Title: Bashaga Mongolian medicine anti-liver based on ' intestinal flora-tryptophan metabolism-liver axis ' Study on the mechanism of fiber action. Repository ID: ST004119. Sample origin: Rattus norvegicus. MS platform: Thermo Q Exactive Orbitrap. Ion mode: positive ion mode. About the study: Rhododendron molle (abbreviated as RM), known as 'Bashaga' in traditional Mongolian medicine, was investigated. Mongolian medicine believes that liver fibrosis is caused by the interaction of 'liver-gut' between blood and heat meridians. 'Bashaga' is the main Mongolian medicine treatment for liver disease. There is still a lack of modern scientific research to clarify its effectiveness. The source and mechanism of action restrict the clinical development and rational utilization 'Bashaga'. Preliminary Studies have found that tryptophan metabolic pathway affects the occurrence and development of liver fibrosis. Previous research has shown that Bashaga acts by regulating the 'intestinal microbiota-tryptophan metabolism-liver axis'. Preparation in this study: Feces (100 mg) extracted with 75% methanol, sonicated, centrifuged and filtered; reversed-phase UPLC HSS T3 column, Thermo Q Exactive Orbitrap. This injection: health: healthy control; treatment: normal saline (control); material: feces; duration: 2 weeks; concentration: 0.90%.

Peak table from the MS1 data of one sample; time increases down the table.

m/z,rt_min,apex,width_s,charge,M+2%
366.078,3.82,7.6e5,9,-,-
339.253,3.82,7.4e5,24,1,81
346.165,3.82,7.0e5,11,-,-
102.536,3.82,4.7e5,26,-,-
128.144,3.82,4.0e5,24,-,-
345.228,3.82,3.7e5,30,-,-
199.976,3.82,3.2e5,17,-,-
169.122,3.82,2.7e5,13,-,-
295.191,3.82,2.1e5,28,-,-
455.316,3.86,1.6e6,20,1,-
190.050,3.86,1.3e6,13,-,-
387.253,3.86,1.3e6,28,-,-
375.322,3.86,1.1e6,15,-,-
139.112,3.86,9.3e5,9,-,-
427.321,3.86,8.8e5,13,1,-
412.306,3.86,8.6e5,9,-,-
257.175,3.86,8.4e5,11,-,-
403.248,3.86,8.0e5,43,1,-
391.285,3.86,5.8e5,13,-,-
351.232,3.86,5.5e5,17,-,-
271.649,3.86,4.8e5,13,-,-
279.635,3.86,4.2e5,13,-,-
299.237,3.86,4.2e5,17,-,-
425.252,3.86,3.1e5,9,-,-
112.520,3.86,2.1e5,17,-,-
359.327,3.90,1.9e6,9,-,-
365.317,3.90,1.7e6,9,-,-
473.327,3.90,1.5e6,17,-,-
351.253,3.90,1.5e6,7,-,-
609.329,3.90,1.3e6,9,-,-
489.321,3.90,1.1e6,11,-,-
239.164,3.90,9.9e5,15,-,-
471.311,3.90,8.8e5,28,1,-
359.258,3.90,7.3e5,11,-,-
613.360,3.90,7.0e5,15,-,-
409.310,3.90,5.4e5,15,-,-
384.238,3.90,4.9e5,22,-,-
281.138,3.90,4.3e5,11,-,-
440.696,3.90,4.3e5,15,-,-
254.175,3.90,4.2e5,13,-,-
272.186,3.90,3.5e5,9,-,-
423.289,3.90,3.4e5,17,-,-
116.071,3.90,1.5e5,89,-,-
407.280,3.97,1.4e6,13,-,-
305.186,3.97,1.4e6,11,-,-
373.306,3.97,6.4e5,9,-,-
376.326,3.97,3.9e5,11,-,-
212.128,3.97,2.7e5,11,-,-
100.511,4.00,8.1e5,9,-,-
427.267,4.00,5.6e5,11,-,-
120.026,4.00,4.4e5,20,-,-
214.217,4.00,2.1e5,20,-,-
435.274,4.00,1.7e5,17,-,-
191.143,4.00,1.6e5,11,-,-
363.253,4.04,1.5e6,11,1,-
401.338,4.04,9.1e5,11,-,-
269.117,4.04,8.2e5,7,-,-
417.264,4.04,5.6e5,17,-,-
164.107,4.04,5.0e5,7,-,-
137.060,4.04,4.6e5,11,-,-
112.967,4.04,3.7e5,28,-,-
408.395,4.04,3.5e5,9,-,-
471.347,4.04,3.4e5,41,-,-
182.118,4.08,1.2e6,7,-,-
277.144,4.08,9.4e5,13,-,-
401.269,4.08,4.5e5,33,-,-
414.322,4.08,4.3e5,17,-,-
399.253,4.08,3.6e5,13,-,-
411.326,4.08,2.2e5,13,-,-
457.257,4.08,1.8e5,13,-,-
246.059,4.15,1.9e6,9,-,-
297.243,4.15,1.5e6,9,-,-
391.285,4.15,1.4e6,11,1,-
279.232,4.15,1.4e6,9,-,-
356.267,4.15,1.3e6,26,-,-
363.301,4.15,9.7e5,24,1,-
355.247,4.15,7.6e5,6,-,-
214.253,4.15,6.2e5,13,-,-
367.332,4.15,6.1e5,9,-,-
315.253,4.15,5.4e5,6,-,-
150.092,4.15,4.8e5,9,-,-
357.279,4.15,4.0e5,9,-,-
487.342,4.15,4.0e5,11,-,-
508.327,4.15,3.8e5,11,-,-
419.280,4.15,1.6e5,29,-,-
132.102,4.15,1.3e5,15,-,-
333.243,4.18,1.1e6,18,-,-
347.306,4.18,8.9e5,9,-,-
321.243,4.18,8.8e5,9,-,-
146.118,4.18,8.6e5,9,-,-
333.264,4.18,7.7e5,6,-,-
302.233,4.18,7.3e5,7,-,-
125.987,4.18,5.8e5,26,-,-
151.035,4.18,4.3e5,11,-,-
323.222,4.18,4.2e5,15,-,-
111.541,4.18,3.3e5,9,-,-
379.247,4.18,3.3e5,13,-,-
439.357,4.18,3.3e5,13,-,-
421.259,4.18,2.8e5,15,-,-
433.332,4.18,2.8e5,26,-,-
